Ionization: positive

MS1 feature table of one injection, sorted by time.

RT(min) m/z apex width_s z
2.85 145.976 5.0e0 4 -
2.86 169.975 5.1e0 3 -
2.86 142.953 4.1e0 4 -
2.88 189.129 8.5e0 4 -
2.89 155.007 3.1e1 17 1
2.90 111.023 2.4e1 18 -
2.92 201.017 1.3e1 6 -
2.93 102.096 2.7e1 4 -
2.93 186.964 2.0e1 4 -
2.93 261.151 1.1e1 3 -
2.94 102.016 5.1e0 5 -
2.95 130.969 3.0e1 6 -
2.96 158.004 8.1e0 5 -
2.97 143.962 6.5e0 6 -
2.97 130.010 5.1e0 3 -
2.97 156.971 4.1e0 6 -
2.98 100.513 8.1e0 2 -
2.98 107.072 8.1e0 3 -
2.98 424.201 4.1e0 3 -
2.99 186.955 1.7e1 5 -
2.99 156.010 6.1e0 6 -
2.99 117.944 4.1e0 5 -
3.00 114.969 1.0e1 5 -
3.00 145.976 6.1e0 4 -
3.01 185.988 1.7e1 6 -
3.02 201.015 2.1e1 9 -
3.03 142.969 1.1e1 11 -
3.04 111.991 1.0e1 5 -
3.04 110.022 7.2e0 5 -
3.07 502.137 1.4e1 4 -
3.10 235.155 3.7e1 3 -
3.10 112.019 1.1e1 6 -
3.10 114.095 5.1e0 4 -
3.10 103.042 3.8e0 4 -
3.11 158.012 1.0e1 4 -
3.11 117.943 9.8e0 3 -
3.11 139.966 4.1e0 4 -
3.12 130.015 7.1e0 4 -
3.12 153.955 5.1e0 4 -
3.15 102.014 5.4e0 6 -
3.15 130.972 3.2e1 21 -
3.15 100.513 7.8e0 5 -
3.16 186.961 1.8e1 5 -
3.16 145.935 8.3e0 5 -
3.18 185.992 2.2e1 7 -
3.19 155.004 3.3e1 8 -
3.20 192.070 2.6e1 3 -
3.20 223.118 1.1e1 3 -
3.21 107.080 5.1e0 6 -
3.22 102.094 2.1e1 6 -
3.22 110.020 8.1e0 7 -
3.24 406.131 1.3e1 3 -
3.24 112.968 6.1e0 4 -
3.27 111.987 1.1e1 4 -
3.27 145.936 1.1e1 5 -
3.29 125.973 5.1e0 5 -
3.30 130.015 4.1e0 6 -
3.31 155.009 2.7e1 3 -
3.31 121.128 5.1e0 8 -
3.32 102.096 3.0e1 12 -
3.33 128.955 2.4e1 5 -
3.33 171.066 1.3e1 4 -
3.33 110.023 9.1e0 10 -
3.34 187.066 4.1e0 4 -
3.35 186.967 2.0e1 3 -
3.35 265.166 1.8e1 3 -
3.35 757.212 1.7e1 3 -
3.35 107.070 5.1e0 3 -
3.36 158.003 1.4e1 4 -
3.36 100.513 7.8e0 4 -
3.36 145.973 4.1e0 5 -
3.37 117.941 5.1e0 4 -
3.37 139.033 4.1e0 5 -
3.37 600.152 7.1e0 3 -
3.37 303.896 5.1e0 2 -
3.38 112.017 1.1e1 12 -
3.38 112.959 1.0e1 3 -
3.40 102.099 2.5e1 4 -
3.40 115.972 1.0e1 3 -
3.40 145.934 9.1e0 4 -
3.41 169.984 7.1e0 5 -
3.42 295.177 5.1e0 4 -
3.42 111.520 4.1e0 4 -
3.42 258.885 4.1e0 3 -
3.43 100.014 4.1e0 6 -
3.45 111.021 1.9e1 5 -
3.46 128.957 3.6e1 33 -
3.46 115.967 8.1e0 7 -
3.46 139.968 8.1e0 9 -
3.47 155.004 2.8e1 8 -
3.47 126.979 5.1e0 5 -
3.47 139.021 4.1e0 5 -
3.48 102.029 6.1e0 6 -
3.49 182.989 1.4e1 4 -
3.50 186.969 1.9e1 3 -
3.50 110.020 1.0e1 10 -
3.51 112.020 1.2e1 5 -
3.53 128.959 3.3e1 7 -
3.54 128.955 2.7e1 6 -
3.54 379.084 1.4e1 3 -
3.58 130.973 3.6e1 25 -
3.58 159.967 8.1e0 8 -
3.58 377.182 6.1e0 4 -
3.59 630.088 4.1e0 4 -
3.59 604.147 4.1e0 3 -
3.60 100.508 6.1e0 5 -
3.61 619.130 1.1e1 3 -
3.61 112.021 1.1e1 4 -
3.61 102.016 5.1e0 4 -
3.62 139.997 7.1e0 3 -
3.62 110.022 7.1e0 3 -
3.62 193.936 5.1e0 5 -
3.62 172.003 4.1e0 4 -
3.65 186.963 2.7e1 4 -
3.65 727.216 1.4e1 3 -
3.66 449.113 3.4e1 4 -
3.67 129.956 4.0e0 8 -
3.68 155.011 3.2e1 12 -
3.68 111.024 2.8e1 15 -
3.69 581.166 4.3e1 4 -
3.69 142.970 1.1e1 6 -
3.69 110.024 1.0e1 6 -
3.69 139.960 5.7e0 3 -
3.70 102.097 2.4e1 4 -
3.71 186.967 2.4e1 9 -
3.72 153.018 4.1e0 5 -
3.72 203.981 4.1e0 5 -
3.73 406.171 2.5e1 6 -
3.73 115.970 1.1e1 3 -
3.77 100.512 9.1e0 10 -
3.79 598.142 2.1e1 3 -
3.79 619.116 2.0e1 4 -
3.79 676.095 1.5e1 3 -
3.80 1216.230 4.1e1 3 -
3.80 338.555 2.7e1 6 -
3.80 1193.286 1.9e1 2 -
3.80 158.010 1.0e1 11 -
3.80 288.037 7.1e0 5 -
3.82 652.078 5.1e0 3 -
3.83 182.991 1.6e1 4 -
3.84 110.018 1.1e1 4 -
3.84 171.996 5.1e0 3 -
3.86 607.623 2.4e1 3 -
3.86 634.572 1.6e1 4 -
3.88 440.143 4.2e0 4 -
3.89 102.095 2.6e1 36 -
3.91 114.977 6.1e0 5 -
3.92 1244.275 4.1e0 3 -
3.92 633.156 3.9e1 3 -
3.92 662.070 1.9e1 2 -
3.92 117.938 6.1e0 4 -
3.93 609.157 4.2e1 3 -
3.93 666.089 2.7e1 4 -
3.93 155.005 2.5e1 4 -
3.93 115.969 1.2e1 6 -
3.93 143.964 7.1e0 5 -
3.94 110.023 1.1e1 5 -
3.94 141.004 6.1e0 2 -
3.97 130.976 3.2e1 4 -
3.99 175.160 2.4e1 3 -
4.00 142.962 1.4e1 4 -
4.01 137.993 4.1e0 3 -
4.02 130.972 3.4e1 3 -
4.02 186.962 2.2e1 3 -
4.02 100.513 8.1e0 9 -
4.03 145.939 9.3e0 4 -
4.03 130.014 6.1e0 5 -
4.03 110.020 9.1e0 4 -
4.04 655.066 5.1e0 3 -
4.05 432.291 2.0e1 2 -
4.05 114.970 8.1e0 6 -
4.05 100.509 6.1e0 5 -
4.06 567.350 3.8e1 4 -
4.06 565.721 3.0e1 3 -
4.07 549.150 1.5e1 3 -
4.08 727.216 3.4e1 4 -
4.09 155.009 2.3e1 4 -
4.12 102.097 2.6e1 11 -
4.13 159.974 1.2e1 3 -
4.14 155.005 3.0e1 12 -
4.14 757.229 1.7e1 3 -
4.14 957.123 8.1e0 4 -
4.15 330.567 2.8e1 4 -
4.16 566.570 1.7e1 3 -
4.17 1182.239 2.3e1 3 -
4.17 566.454 1.2e1 4 -
4.18 758.225 4.1e0 4 -
4.19 112.023 9.7e0 18 -
4.19 130.010 7.1e0 3 -
4.19 258.903 4.1e0 5 -
4.22 115.965 1.0e1 5 -
4.23 110.024 1.0e1 5 -
4.25 112.019 1.2e1 5 -
4.26 107.073 4.1e0 4 -
4.28 341.159 2.0e1 2 -
4.28 634.123 5.1e0 4 -
4.29 325.057 1.6e1 2 -
4.29 1245.282 1.5e1 2 -
4.29 623.628 4.1e0 3 -
4.30 201.017 2.1e1 7 -
